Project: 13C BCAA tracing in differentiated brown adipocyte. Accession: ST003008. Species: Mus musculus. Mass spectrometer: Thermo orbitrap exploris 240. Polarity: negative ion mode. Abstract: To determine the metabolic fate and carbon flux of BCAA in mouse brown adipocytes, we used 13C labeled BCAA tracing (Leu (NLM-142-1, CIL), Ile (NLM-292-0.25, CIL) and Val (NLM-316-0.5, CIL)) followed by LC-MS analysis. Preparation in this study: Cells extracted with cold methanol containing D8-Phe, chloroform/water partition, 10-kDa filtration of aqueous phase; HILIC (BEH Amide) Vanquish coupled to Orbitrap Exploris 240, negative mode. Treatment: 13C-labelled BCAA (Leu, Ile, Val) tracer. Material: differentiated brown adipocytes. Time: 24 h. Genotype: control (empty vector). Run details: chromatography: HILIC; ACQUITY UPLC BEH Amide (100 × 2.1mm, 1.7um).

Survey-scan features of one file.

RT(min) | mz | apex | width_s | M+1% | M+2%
7.99 | 236.9530 | 1.8e5 | 12 | 14 | -
7.99 | 154.9474 | 1.6e5 | 11 | - | -
7.99 | 196.9943 | 1.2e5 | 11 | - | -
7.99 | 173.9574 | 1.2e5 | 10 | 15 | -
7.99 | 232.9247 | 9.9e4 | 8 | - | -
7.99 | 237.9502 | 8.4e4 | 8 | - | -
7.99 | 192.9114 | 7.5e4 | 14 | - | -
8.00 | 99.0063 | 2.2e5 | 36 | - | -
8.00 | 223.0200 | 1.8e5 | 17 | - | -
8.00 | 232.9791 | 1.6e5 | 11 | - | -
8.00 | 399.9238 | 1.1e5 | 5 | - | -
8.02 | 272.8833 | 2.9e5 | 14 | - | -
8.02 | 195.9058 | 2.3e5 | 15 | 11 | -
8.02 | 299.0064 | 8.9e4 | 25 | - | -
8.02 | 283.0287 | 8.0e4 | 14 | - | -
8.03 | 207.0421 | 1.0e6 | 6 | - | -
8.03 | 448.0039 | 3.5e5 | 5 | - | -
8.03 | 580.0590 | 1.2e5 | 4 | - | -
8.03 | 275.0886 | 1.2e5 | 2 | - | -
8.03 | 530.0072 | 1.2e5 | 4 | - | -
8.05 | 145.0143 | 2.1e5 | 4 | - | -
8.05 | 204.0149 | 1.6e5 | 3 | - | -
8.05 | 211.0555 | 1.1e5 | 4 | - | -
8.05 | 312.0193 | 9.8e4 | 7 | - | -
8.06 | 166.9751 | 7.4e5 | 4 | - | -
8.06 | 73.0295 | 3.6e5 | 76 | 6 | -
8.06 | 244.9524 | 3.3e5 | 3 | - | -
8.06 | 677.1130 | 1.9e5 | 3 | - | -
8.06 | 178.9726 | 1.7e5 | 2 | - | -
8.06 | 322.9299 | 1.1e5 | 2 | - | -
8.06 | 438.0205 | 8.4e4 | 3 | - | -
8.07 | 78.9590 | 4.1e5 | 23 | - | -
8.07 | 232.9524 | 3.2e5 | 6 | - | -
8.07 | 184.9857 | 2.5e5 | 4 | - | -
8.07 | 310.9300 | 1.0e5 | 7 | - | -
8.07 | 322.0448 | 8.4e4 | 5 | - | -
8.09 | 173.0091 | 1.1e6 | 4 | 13 | 14
8.09 | 154.9751 | 1.0e6 | 5 | 4 | -
8.09 | 209.0488 | 4.4e5 | 29 | - | -
8.09 | 191.0131 | 2.7e5 | 5 | 22 | -
8.09 | 261.0729 | 2.6e5 | 3 | - | -
8.09 | 511.0738 | 1.1e5 | 3 | - | -
8.09 | 290.9679 | 7.7e4 | 3 | - | -
8.10 | 202.0722 | 1.2e5 | 7 | - | -
8.10 | 288.0839 | 8.0e4 | 4 | - | -
8.11 | 155.0018 | 1.1e6 | 32 | - | -
8.11 | 112.9856 | 7.1e5 | 9 | - | -
8.11 | 338.0666 | 2.5e5 | 3 | - | -
8.11 | 260.9759 | 1.8e5 | 13 | - | -
8.11 | 129.0194 | 1.6e5 | 24 | - | -
8.11 | 362.0502 | 1.1e5 | 5 | - | -
8.11 | 191.0084 | 1.0e5 | 20 | - | -
8.13 | 196.9761 | 4.6e5 | 3 | - | -
8.13 | 178.9728 | 3.6e5 | 14 | - | -
8.13 | 179.0381 | 1.6e5 | 8 | - | -
8.13 | 247.0573 | 1.4e5 | 3 | - | -
8.13 | 233.9574 | 1.1e5 | 5 | - | -
8.13 | 213.0018 | 1.1e5 | 7 | - | -
8.13 | 373.9725 | 9.2e4 | 18 | - | -
8.14 | 158.9935 | 3.9e5 | 3 | - | -
8.14 | 337.0407 | 1.6e5 | 19 | 17 | 19
8.14 | 310.9788 | 1.3e5 | 7 | - | -
8.14 | 194.0274 | 1.3e5 | 13 | - | -
8.14 | 196.0365 | 1.2e5 | 23 | - | -
8.14 | 282.9579 | 1.1e5 | 8 | - | -
8.14 | 85.0294 | 1.0e5 | 4 | - | -
8.14 | 203.0741 | 1.0e5 | 24 | - | -
8.14 | 295.0047 | 8.8e4 | 7 | - | -
8.14 | 192.0288 | 7.7e4 | 18 | - | -
8.16 | 577.0117 | 3.1e5 | 3 | - | -
8.16 | 216.9285 | 1.9e5 | 10 | - | -
8.16 | 347.0017 | 1.6e5 | 8 | 22 | -
8.16 | 202.0735 | 1.5e5 | 6 | - | -
8.16 | 412.0684 | 1.5e5 | 4 | - | -
8.16 | 416.0218 | 1.1e5 | 150 | - | -
8.16 | 273.0104 | 9.5e4 | 9 | - | -
8.17 | 402.9946 | 7.1e5 | 4 | 14 | -
8.17 | 189.0043 | 4.2e5 | 6 | 16 | -
8.17 | 424.9767 | 8.7e4 | 3 | - | -
8.17 | 298.9317 | 8.2e4 | 13 | - | -
8.17 | 314.9057 | 8.0e4 | 10 | - | -
8.19 | 191.0139 | 5.9e5 | 9 | 14 | -
8.19 | 191.0254 | 5.8e5 | 26 | 15 | -
8.19 | 119.0350 | 4.6e5 | 7 | 8 | -
8.19 | 191.0271 | 2.8e5 | 12 | - | -
8.19 | 441.0329 | 2.4e5 | 4 | - | -
8.19 | 292.9948 | 1.6e5 | 4 | - | -
8.19 | 218.9467 | 1.4e5 | 4 | - | -
8.19 | 191.0303 | 1.4e5 | 7 | - | -
8.19 | 176.9359 | 1.3e5 | 12 | - | -
8.19 | 518.9839 | 1.2e5 | 5 | - | -
8.19 | 236.9571 | 9.1e4 | 4 | - | -
8.19 | 341.9181 | 7.7e4 | 4 | - | -
8.20 | 173.0091 | 6.9e5 | 4 | - | -
8.20 | 87.0087 | 3.9e5 | 35 | - | -
8.20 | 289.1156 | 2.1e5 | 4 | - | -
8.20 | 113.0155 | 1.4e5 | 10 | - | -
8.20 | 341.9733 | 9.4e4 | 6 | - | -
8.22 | 191.0242 | 7.5e5 | 17 | 12 | 9
8.22 | 610.1132 | 2.4e5 | 4 | 32 | -
8.22 | 202.0837 | 1.7e5 | 18 | - | -
8.22 | 195.0306 | 1.3e5 | 30 | - | -
8.22 | 357.9471 | 1.2e5 | 5 | - | -
8.22 | 85.0295 | 1.1e5 | 15 | - | -
8.23 | 140.0119 | 9.6e5 | 7 | - | -
8.23 | 237.9888 | 3.6e5 | 6 | - | -
8.23 | 222.0149 | 3.3e5 | 7 | - | -
8.23 | 194.9465 | 2.3e5 | 18 | - | -
8.23 | 259.9707 | 2.3e5 | 6 | - | -
8.23 | 191.0341 | 1.3e5 | 5 | - | -
8.23 | 281.0311 | 1.2e5 | 5 | - | -
8.23 | 304.0182 | 1.1e5 | 6 | - | -
8.23 | 303.0130 | 9.0e4 | 5 | - | -
8.24 | 179.0381 | 1.6e5 | 9 | - | -
8.24 | 480.9820 | 1.1e5 | 4 | - | -
8.24 | 217.9893 | 8.8e4 | 6 | - | -
8.24 | 191.0321 | 7.9e4 | 17 | - | -
8.26 | 141.0170 | 1.1e6 | 20 | - | -
8.26 | 259.0225 | 2.8e5 | 4 | - | -
8.26 | 495.9564 | 1.5e5 | 6 | - | -
8.27 | 292.9471 | 1.1e6 | 4 | - | -
8.27 | 601.0094 | 6.7e5 | 4 | - | -
8.27 | 289.0101 | 4.3e5 | 4 | - | -
8.27 | 154.9751 | 2.8e5 | 7 | - | -
8.27 | 297.0006 | 1.6e5 | 31 | - | -
8.27 | 406.5425 | 9.1e4 | 4 | - | -
8.27 | 418.0057 | 7.7e4 | 4 | - | -
8.29 | 314.9762 | 2.0e5 | 5 | - | -
8.29 | 371.9289 | 1.2e5 | 5 | - | -
8.29 | 188.9516 | 1.1e5 | 212 | - | -
8.29 | 394.9780 | 9.0e4 | 5 | - | -
8.29 | 454.9775 | 8.4e4 | 3 | - | -
8.30 | 173.0091 | 6.2e5 | 10 | - | -
8.30 | 273.0019 | 1.3e5 | 3 | - | -
8.30 | 353.0040 | 1.0e5 | 2 | - | -
8.30 | 203.0231 | 9.8e4 | 101 | - | -
8.30 | 402.0108 | 8.5e4 | 4 | - | -
8.30 | 190.9487 | 7.4e4 | 114 | - | -
8.32 | 527.9709 | 1.1e6 | 4 | 11 | 3
8.32 | 587.9794 | 8.0e5 | 4 | 28 | 16
8.32 | 217.0030 | 6.2e5 | 123 | 8 | -
8.32 | 201.0255 | 6.1e5 | 68 | - | -
8.32 | 263.4754 | 4.2e5 | 3 | 23 | -
8.32 | 293.4861 | 3.8e5 | 3 | 22 | -
8.32 | 516.9733 | 3.6e5 | 3 | 34 | -
8.32 | 625.9494 | 2.3e5 | 5 | 13 | -
8.32 | 609.9613 | 1.8e5 | 5 | 18 | -
8.32 | 391.0323 | 1.8e5 | 3 | - | -
8.32 | 603.9662 | 1.8e5 | 3 | - | -
8.32 | 583.9663 | 1.8e5 | 3 | - | -
8.32 | 549.9526 | 1.5e5 | 6 | 22 | -
8.32 | 603.9553 | 9.9e4 | 4 | - | -
8.32 | 174.9924 | 9.2e4 | 104 | - | -
8.32 | 625.9346 | 9.0e4 | 4 | 34 | -
8.32 | 565.9557 | 8.5e4 | 8 | - | -
8.32 | 647.9314 | 8.5e4 | 5 | - | -
8.32 | 543.9446 | 8.1e4 | 5 | - | -
8.32 | 248.9572 | 7.5e4 | 3 | - | -
8.33 | 112.9856 | 6.7e5 | 14 | - | -
8.33 | 576.0277 | 2.2e5 | 4 | - | -
8.33 | 386.9286 | 1.3e5 | 3 | - | -
8.33 | 164.0214 | 9.9e4 | 8 | - | -
8.33 | 547.9993 | 9.5e4 | 2 | - | -
8.34 | 312.9190 | 3.8e5 | 4 | - | -
8.34 | 422.0873 | 3.0e5 | 3 | - | -
8.34 | 408.9576 | 1.8e5 | 3 | - | -
8.34 | 594.0384 | 1.1e5 | 3 | - | -
8.36 | 518.9839 | 2.6e5 | 9 | - | -
8.36 | 256.9705 | 2.5e5 | 3 | - | -
8.36 | 400.9555 | 2.0e5 | 4 | - | -
8.36 | 212.9803 | 1.1e5 | 5 | - | -
8.36 | 373.9731 | 9.0e4 | 13 | - | -
8.37 | 521.9836 | 6.1e5 | 4 | - | -
8.37 | 259.0225 | 2.0e5 | 3 | - | -
8.37 | 254.9134 | 1.6e5 | 25 | - | -
8.39 | 313.9240 | 4.3e5 | 4 | - | -
8.39 | 121.0885 | 1.9e5 | 107 | - | -
8.40 | 502.9890 | 7.3e5 | 4 | 14 | -
8.40 | 504.9436 | 3.4e5 | 3 | - | -
8.40 | 742.0687 | 2.7e5 | 3 | - | -
8.40 | 564.9519 | 2.2e5 | 3 | - | -
8.40 | 281.9724 | 1.5e5 | 3 | - | -
8.40 | 542.9280 | 1.2e5 | 3 | - | -
8.40 | 560.9387 | 1.0e5 | 2 | - | -
8.41 | 520.9995 | 8.9e5 | 3 | 13 | -
8.41 | 372.9606 | 8.2e5 | 4 | - | -
8.41 | 503.9730 | 5.3e5 | 3 | 12 | -
8.41 | 305.0689 | 5.1e5 | 3 | 24 | -
8.41 | 402.9946 | 2.3e5 | 4 | - | -
8.41 | 633.1271 | 1.8e5 | 4 | 27 | -
8.41 | 667.0648 | 1.8e5 | 4 | 40 | -
8.41 | 306.0722 | 1.6e5 | 3 | - | -
8.41 | 542.9815 | 1.4e5 | 4 | - | -
8.41 | 602.9903 | 1.3e5 | 3 | 27 | -
8.41 | 333.0289 | 1.0e5 | 3 | - | -
8.41 | 251.9619 | 9.5e4 | 3 | - | -
8.41 | 198.9650 | 9.4e4 | 4 | - | -
8.41 | 300.9915 | 8.8e4 | 3 | - | -
8.41 | 394.9426 | 8.0e4 | 5 | - | -
8.43 | 298.9130 | 1.2e6 | 4 | 3 | -
